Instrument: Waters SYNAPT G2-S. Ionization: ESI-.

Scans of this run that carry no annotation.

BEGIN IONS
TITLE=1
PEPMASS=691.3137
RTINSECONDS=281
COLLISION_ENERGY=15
346.157 142
345.154 999
END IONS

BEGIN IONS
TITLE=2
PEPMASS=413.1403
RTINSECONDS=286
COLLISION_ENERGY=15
367.066 52
347.171 85
346.155 207
345.153 999
301.174 127
249.996 57
236.069 46
234.114 63
225.102 47
209.079 63
194.040 85
185.058 53
164.105 77
123.999 77
121.029 52
113.023 93
87.009 50
85.028 104
END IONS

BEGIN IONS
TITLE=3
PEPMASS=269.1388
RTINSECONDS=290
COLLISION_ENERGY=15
269.137 410
235.875 268
226.087 256
221.118 423
214.876 269
204.112 282
203.129 256
188.074 256
180.144 474
165.126 383
163.921 756
151.115 435
145.064 653
140.111 319
127.052 410
122.071 999
93.034 473
56.975 359
END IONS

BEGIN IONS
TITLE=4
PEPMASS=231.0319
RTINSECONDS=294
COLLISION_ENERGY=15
176.046 58
168.861 61
165.906 33
152.011 110
151.078 199
146.057 121
140.010 47
137.055 93
136.053 999
130.041 44
121.031 259
100.950 37
96.957 54
END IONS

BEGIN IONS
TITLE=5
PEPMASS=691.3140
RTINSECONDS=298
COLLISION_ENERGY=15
346.158 154
345.154 999
END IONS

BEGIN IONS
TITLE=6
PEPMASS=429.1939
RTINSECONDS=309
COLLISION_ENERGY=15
429.193 999
414.167 8
361.150 8
358.336 10
336.060 12
273.156 8
272.181 8
261.110 11
253.856 8
250.149 8
236.137 9
235.003 8
191.144 8
185.121 13
161.065 13
113.022 8
96.960 78
85.029 17
END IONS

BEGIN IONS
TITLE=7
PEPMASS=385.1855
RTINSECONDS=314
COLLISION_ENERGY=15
307.119 402
303.844 399
265.145 316
263.129 258
250.116 274
235.098 595
233.082 291
213.153 233
211.139 328
209.118 272
193.050 258
193.036 309
186.859 349
181.050 262
180.041 999
137.026 362
112.986 387
85.029 370
END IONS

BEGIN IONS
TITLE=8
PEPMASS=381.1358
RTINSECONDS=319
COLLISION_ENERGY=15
381.135 999
374.148 14
365.046 11
322.965 15
317.159 13
316.212 11
300.123 12
271.169 78
269.157 25
253.159 18
191.104 11
173.097 13
162.895 16
152.985 18
147.079 10
137.024 13
113.022 14
96.960 66
END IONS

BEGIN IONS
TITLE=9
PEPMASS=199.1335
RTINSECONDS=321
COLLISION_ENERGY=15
199.130 999
175.042 250
172.887 343
172.056 468
158.119 406
143.071 874
143.048 265
142.040 359
125.060 796
101.138 515
99.083 561
99.080 607
71.048 406
END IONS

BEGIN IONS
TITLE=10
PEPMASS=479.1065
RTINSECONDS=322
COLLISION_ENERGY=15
479.110 177
461.214 110
414.141 118
413.212 186
361.203 112
346.088 131
303.216 129
303.075 199
302.073 999
301.072 369
286.049 144
242.057 203
241.052 131
234.084 131
201.054 147
201.021 108
175.142 110
113.025 323
END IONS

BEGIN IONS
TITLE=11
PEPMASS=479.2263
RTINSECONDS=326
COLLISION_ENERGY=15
479.230 50
479.221 43
412.199 46
411.191 33
356.756 32
303.078 37
302.074 192
301.074 67
301.066 95
258.082 47
257.079 62
252.263 35
216.039 36
203.107 37
202.021 103
201.019 999
199.040 37
65.002 39
END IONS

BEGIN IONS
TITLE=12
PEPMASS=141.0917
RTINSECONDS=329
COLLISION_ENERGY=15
116.047 999
71.255 789
END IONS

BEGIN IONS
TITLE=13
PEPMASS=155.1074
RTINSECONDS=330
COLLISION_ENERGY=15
109.449 999
END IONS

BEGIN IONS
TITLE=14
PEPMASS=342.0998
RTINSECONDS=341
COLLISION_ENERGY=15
342.101 136
276.134 46
264.152 57
263.147 338
262.142 999
252.138 35
247.136 43
214.061 45
191.070 74
166.049 43
163.039 61
151.954 33
147.085 37
135.048 49
135.044 203
115.041 52
96.961 33
57.035 41
END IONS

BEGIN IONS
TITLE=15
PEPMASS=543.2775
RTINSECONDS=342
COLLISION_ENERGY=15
543.277 999
525.266 13
425.252 11
337.237 9
113.024 13
85.030 9
END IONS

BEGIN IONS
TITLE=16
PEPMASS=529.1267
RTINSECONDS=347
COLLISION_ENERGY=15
513.269 82
463.145 92
462.146 529
461.247 158
461.140 999
445.185 85
412.882 58
409.144 66
392.111 83
318.852 76
274.140 110
270.084 55
219.101 126
217.123 80
156.026 62
149.061 468
131.033 58
111.081 73
END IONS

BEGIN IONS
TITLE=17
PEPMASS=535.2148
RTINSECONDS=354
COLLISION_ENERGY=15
535.219 429
467.014 358
461.212 422
428.154 339
406.410 339
355.113 504
347.180 788
347.170 999
335.028 458
311.162 394
305.706 917
297.149 477
243.135 385
235.908 330
210.267 302
155.950 339
149.059 339
123.042 339
END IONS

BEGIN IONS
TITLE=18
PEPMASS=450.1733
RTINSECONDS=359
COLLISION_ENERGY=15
431.190 299
406.221 245
387.200 265
383.179 601
383.172 495
383.153 439
277.164 394
276.159 999
275.086 279
273.204 435
273.168 367
209.120 290
207.141 251
168.084 258
164.111 381
135.044 605
113.079 360
113.023 530
END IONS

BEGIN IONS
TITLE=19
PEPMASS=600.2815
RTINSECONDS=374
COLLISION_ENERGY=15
600.282 999
96.960 71
END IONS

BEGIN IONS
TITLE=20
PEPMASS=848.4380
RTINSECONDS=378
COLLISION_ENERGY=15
542.266 247
541.263 999
540.251 249
539.247 931
END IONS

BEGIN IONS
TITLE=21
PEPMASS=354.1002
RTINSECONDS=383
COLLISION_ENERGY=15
354.099 198
278.148 70
277.143 191
275.145 105
274.143 458
243.113 113
243.033 370
233.154 999
232.141 117
193.123 69
176.086 83
165.976 75
165.093 105
164.082 80
163.076 738
150.069 150
133.068 69
79.959 78
END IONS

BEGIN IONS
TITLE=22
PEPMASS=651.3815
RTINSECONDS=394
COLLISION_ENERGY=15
651.382 999
609.373 6
577.353 7
576.352 20
448.306 6
202.072 10
100.040 6
END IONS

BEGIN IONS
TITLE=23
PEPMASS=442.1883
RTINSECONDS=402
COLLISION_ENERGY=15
442.188 999
426.175 17
425.180 31
424.177 100
266.085 18
265.094 24
264.090 207
263.115 7
262.111 30
260.097 7
192.033 21
177.091 10
162.069 45
124.007 16
106.980 27
79.957 19
END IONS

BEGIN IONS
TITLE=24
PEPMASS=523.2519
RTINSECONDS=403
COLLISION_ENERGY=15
523.252 999
481.247 72
479.235 55
479.224 81
455.188 141
446.293 55
441.940 48
372.320 48
350.182 51
349.196 61
349.187 125
348.183 883
302.185 61
300.001 49
289.128 57
238.079 58
113.023 64
96.960 200
END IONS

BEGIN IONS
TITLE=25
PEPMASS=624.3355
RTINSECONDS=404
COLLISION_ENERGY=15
624.339 999
490.327 228
489.173 297
464.295 134
448.311 149
448.299 169
435.062 129
403.113 126
357.041 185
340.008 113
288.087 185
276.127 145
229.052 153
206.091 115
205.090 175
196.056 169
113.023 180
74.023 115
END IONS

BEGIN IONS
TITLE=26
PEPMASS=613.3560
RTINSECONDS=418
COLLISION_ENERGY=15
613.356 999
595.342 7
495.326 5
END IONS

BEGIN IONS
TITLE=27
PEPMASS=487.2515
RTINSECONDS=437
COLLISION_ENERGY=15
487.255 999
366.305 281
352.165 184
315.151 208
313.235 211
311.224 184
306.064 208
293.219 190
288.910 157
281.113 147
235.096 251
201.111 268
157.127 144
155.108 151
119.087 204
113.023 308
99.007 275
71.015 144
END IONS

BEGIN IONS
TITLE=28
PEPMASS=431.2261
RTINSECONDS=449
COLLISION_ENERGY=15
431.232 563
431.224 970
387.093 586
367.224 775
303.113 517
294.173 534
278.065 500
257.803 517
256.195 644
239.200 603
229.101 879
228.162 999
205.112 500
198.156 517
132.904 672
86.002 637
85.028 689
77.014 706
END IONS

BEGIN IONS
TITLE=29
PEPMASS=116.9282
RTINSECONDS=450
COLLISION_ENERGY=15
116.927 81
100.925 147
99.926 999
END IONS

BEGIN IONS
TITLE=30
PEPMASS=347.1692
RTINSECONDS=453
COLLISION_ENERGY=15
331.101 218
301.142 206
297.184 273
287.198 234
282.138 190
263.862 184
259.140 285
249.148 257
247.174 201
235.207 212
226.995 179
222.156 145
216.111 301
171.175 145
171.139 999
113.024 206
99.008 140
83.017 212
END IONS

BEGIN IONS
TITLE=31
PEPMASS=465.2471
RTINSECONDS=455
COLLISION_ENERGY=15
465.246 999
421.199 18
398.229 16
379.222 37
345.252 15
333.106 18
328.159 30
319.185 16
299.194 15
288.202 20
206.167 18
179.993 24
162.067 18
141.020 22
116.929 33
114.027 15
113.024 55
104.929 19
END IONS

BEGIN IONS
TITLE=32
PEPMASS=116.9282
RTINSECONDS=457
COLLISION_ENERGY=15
116.928 319
100.924 999
100.199 264
99.925 995
60.620 264
END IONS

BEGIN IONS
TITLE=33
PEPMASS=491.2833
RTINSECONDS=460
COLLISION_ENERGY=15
491.285 999
447.197 216
436.911 175
431.165 141
394.185 245
366.105 133
356.405 171
356.234 154
317.172 154
315.249 449
315.193 171
274.891 129
253.173 104
215.129 121
195.058 112
171.945 121
113.096 104
69.005 108
END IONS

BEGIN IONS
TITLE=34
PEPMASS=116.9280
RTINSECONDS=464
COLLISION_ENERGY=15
116.928 369
101.130 572
100.935 242
99.925 999
END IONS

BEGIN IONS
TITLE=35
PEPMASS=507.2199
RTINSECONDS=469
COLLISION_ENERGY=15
507.214 720
489.285 514
481.262 808
442.192 514
424.665 558
420.960 543
366.285 441
357.092 764
349.035 602
290.106 441
289.108 999
287.208 523
245.119 619
239.075 529
177.013 588
134.891 514
121.922 441
85.029 485
END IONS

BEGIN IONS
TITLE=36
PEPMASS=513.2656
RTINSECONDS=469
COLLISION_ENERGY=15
513.263 999
467.278 434
447.134 670
446.228 394
433.313 906
395.243 381
360.216 408
339.205 315
337.697 802
306.212 460
238.146 342
235.171 789
219.068 434
199.938 342
175.023 394
156.891 618
150.104 486
101.925 421
END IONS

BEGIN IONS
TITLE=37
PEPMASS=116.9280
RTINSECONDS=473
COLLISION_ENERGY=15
116.928 999
101.925 198
99.925 740
END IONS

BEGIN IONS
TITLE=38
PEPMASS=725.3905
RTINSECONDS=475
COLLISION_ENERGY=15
725.390 999
666.360 83
656.269 61
527.175 68
520.953 61
459.153 117
430.837 77
357.095 89
307.102 135
264.905 83
254.221 80
248.957 101
219.872 74
206.075 80
163.061 215
143.034 105
131.034 175
112.984 70
END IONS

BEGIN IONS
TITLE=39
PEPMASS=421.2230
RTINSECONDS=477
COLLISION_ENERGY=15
421.226 999
381.112 647
375.156 906
363.296 574
315.273 444
309.032 314
306.790 407
304.070 351
248.764 574
215.033 647
197.996 500
193.124 500
174.867 759
173.094 407
131.955 383
116.926 296
100.001 314
99.928 574
END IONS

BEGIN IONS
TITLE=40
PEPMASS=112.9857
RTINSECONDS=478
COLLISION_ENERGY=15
99.926 999
91.290 999
END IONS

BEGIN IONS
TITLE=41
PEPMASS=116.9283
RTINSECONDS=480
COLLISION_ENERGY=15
116.929 596
101.934 126
100.924 496
99.927 526
99.924 999
END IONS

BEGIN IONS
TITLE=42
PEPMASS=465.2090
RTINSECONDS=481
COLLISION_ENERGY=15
423.314 329
399.208 408
399.133 381
397.215 302
359.160 447
343.134 539
342.253 999
313.341 342
300.752 394
292.142 289
270.900 447
199.923 368
193.036 447
170.872 447
148.928 539
120.958 460
116.049 420
113.027 394
END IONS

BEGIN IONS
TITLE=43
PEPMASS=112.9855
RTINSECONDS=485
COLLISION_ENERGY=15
99.926 999
83.983 278
72.172 126
END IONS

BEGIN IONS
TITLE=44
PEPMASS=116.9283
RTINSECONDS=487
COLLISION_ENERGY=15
116.929 224
101.923 42
100.924 49
99.925 999
94.885 62
83.019 45
79.968 104
61.989 95
END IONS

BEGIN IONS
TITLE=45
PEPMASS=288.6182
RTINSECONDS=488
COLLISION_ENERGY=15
231.138 649
209.046 350
203.067 599
201.093 924
164.115 649
156.867 400
143.067 350
127.891 375
100.933 525
96.960 999
END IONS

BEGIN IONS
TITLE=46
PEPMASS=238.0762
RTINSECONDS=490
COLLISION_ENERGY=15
169.067 366
150.915 239
132.903 549
96.960 999
95.048 366
END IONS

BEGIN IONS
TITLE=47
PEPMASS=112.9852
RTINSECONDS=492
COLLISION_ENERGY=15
99.925 999
END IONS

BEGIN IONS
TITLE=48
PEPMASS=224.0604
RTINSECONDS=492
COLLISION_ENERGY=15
180.148 999
167.050 856
121.064 793
86.094 761
END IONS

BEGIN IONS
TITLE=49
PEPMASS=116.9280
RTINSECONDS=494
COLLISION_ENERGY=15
116.926 530
100.928 171
100.925 589
99.926 999
86.872 209
END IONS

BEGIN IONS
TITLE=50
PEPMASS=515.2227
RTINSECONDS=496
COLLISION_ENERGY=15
457.457 213
447.239 999
422.762 266
401.746 280
379.185 426
378.845 266
332.895 293
313.163 426
309.276 453
272.174 226
270.798 466
260.001 306
251.836 213
248.971 266
242.927 346
216.966 226
206.898 253
85.030 519
END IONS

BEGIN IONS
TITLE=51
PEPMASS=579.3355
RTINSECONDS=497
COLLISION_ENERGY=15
508.117 558
499.681 411
493.131 558
469.164 558
407.211 999
398.900 999
377.136 529
355.225 911
274.866 911
251.135 941
238.835 941
231.211 705
101.023 520
85.028 617
END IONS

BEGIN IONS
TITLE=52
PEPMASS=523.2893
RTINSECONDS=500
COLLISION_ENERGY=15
450.255 463
407.223 731
348.258 341
348.028 390
324.804 828
317.741 999
274.886 341
253.793 560
245.167 536
125.095 536
END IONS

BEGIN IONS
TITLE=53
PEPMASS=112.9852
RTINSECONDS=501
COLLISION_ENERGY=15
99.925 999
91.568 139
END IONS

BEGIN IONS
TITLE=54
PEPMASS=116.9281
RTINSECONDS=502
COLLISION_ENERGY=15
116.927 213
100.898 127
99.925 999
98.946 65
86.893 78
55.901 61
END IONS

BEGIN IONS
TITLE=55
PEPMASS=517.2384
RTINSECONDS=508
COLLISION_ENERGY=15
517.237 135
450.255 272
449.251 999
END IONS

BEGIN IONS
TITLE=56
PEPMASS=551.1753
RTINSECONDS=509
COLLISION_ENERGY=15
507.165 234
506.723 234
485.280 999
448.223 281
416.277 624
413.412 421
353.892 328
351.177 687
317.782 297
300.809 453
229.015 265
206.894 484
198.922 234
194.924 609
150.913 406
144.919 250
102.933 468
100.933 373
END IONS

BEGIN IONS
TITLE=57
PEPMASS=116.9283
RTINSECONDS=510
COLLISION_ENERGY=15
116.927 106
101.924 101
100.968 80
99.926 999
END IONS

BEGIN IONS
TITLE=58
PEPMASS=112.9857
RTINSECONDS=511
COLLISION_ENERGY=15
99.923 590
99.918 874
78.826 999
END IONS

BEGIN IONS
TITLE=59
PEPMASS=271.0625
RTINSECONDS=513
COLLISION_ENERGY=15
226.877 345
209.190 472
206.898 291
196.941 799
187.038 543
180.026 763
157.896 272
135.042 999
END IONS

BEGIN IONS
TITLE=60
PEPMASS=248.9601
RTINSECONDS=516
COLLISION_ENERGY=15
217.914 740
206.939 999
157.860 888
146.906 592
END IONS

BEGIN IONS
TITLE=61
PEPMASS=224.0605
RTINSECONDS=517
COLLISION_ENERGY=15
224.063 999
156.056 262
96.960 300
END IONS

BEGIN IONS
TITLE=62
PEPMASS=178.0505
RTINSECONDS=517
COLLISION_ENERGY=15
164.032 624
159.892 999
END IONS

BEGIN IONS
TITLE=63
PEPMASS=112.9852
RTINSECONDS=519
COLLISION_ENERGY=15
99.927 999
66.653 377
END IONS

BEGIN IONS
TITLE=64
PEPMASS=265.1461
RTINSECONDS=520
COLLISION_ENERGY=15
265.144 520
197.100 184
192.880 235
98.956 938
96.960 999
END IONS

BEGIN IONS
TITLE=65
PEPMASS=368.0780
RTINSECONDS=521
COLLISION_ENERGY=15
334.116 418
327.157 291
326.187 563
313.236 436
307.133 999
255.177 418
96.961 559
END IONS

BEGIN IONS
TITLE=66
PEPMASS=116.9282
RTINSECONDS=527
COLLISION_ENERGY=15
116.930 191
116.924 325
115.147 195
114.924 999
99.925 856
86.071 246
END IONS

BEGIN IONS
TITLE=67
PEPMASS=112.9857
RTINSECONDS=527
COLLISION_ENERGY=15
99.717 484
91.689 999
END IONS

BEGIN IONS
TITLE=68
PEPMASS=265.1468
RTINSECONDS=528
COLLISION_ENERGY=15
223.128 402
211.938 291
157.898 250
137.099 541
108.020 375
96.959 999
79.957 555
END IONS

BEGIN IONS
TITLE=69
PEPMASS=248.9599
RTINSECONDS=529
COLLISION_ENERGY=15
159.893 999
126.054 999
125.929 777
END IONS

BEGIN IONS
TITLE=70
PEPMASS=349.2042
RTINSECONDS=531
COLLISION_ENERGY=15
349.207 999
319.188 107
317.169 136
295.140 293
283.157 557
272.127 171
270.120 507
210.223 321
206.973 150
198.054 221
171.870 114
79.959 237
79.956 267
END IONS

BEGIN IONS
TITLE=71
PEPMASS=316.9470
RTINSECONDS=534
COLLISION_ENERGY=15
229.165 690
182.028 345
174.868 327
112.987 999
END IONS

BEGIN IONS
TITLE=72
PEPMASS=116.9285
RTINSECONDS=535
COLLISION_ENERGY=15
116.931 57
116.928 198
112.110 108
100.927 85
99.925 999
69.008 193
63.966 482
END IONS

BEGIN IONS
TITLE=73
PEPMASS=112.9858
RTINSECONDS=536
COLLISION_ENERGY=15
109.757 436
99.928 799
99.924 999
80.835 247
76.474 276
END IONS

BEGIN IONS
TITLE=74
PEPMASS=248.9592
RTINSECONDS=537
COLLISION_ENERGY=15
232.826 888
222.076 555
173.108 999
171.099 814
167.861 851
160.893 518
94.916 555
END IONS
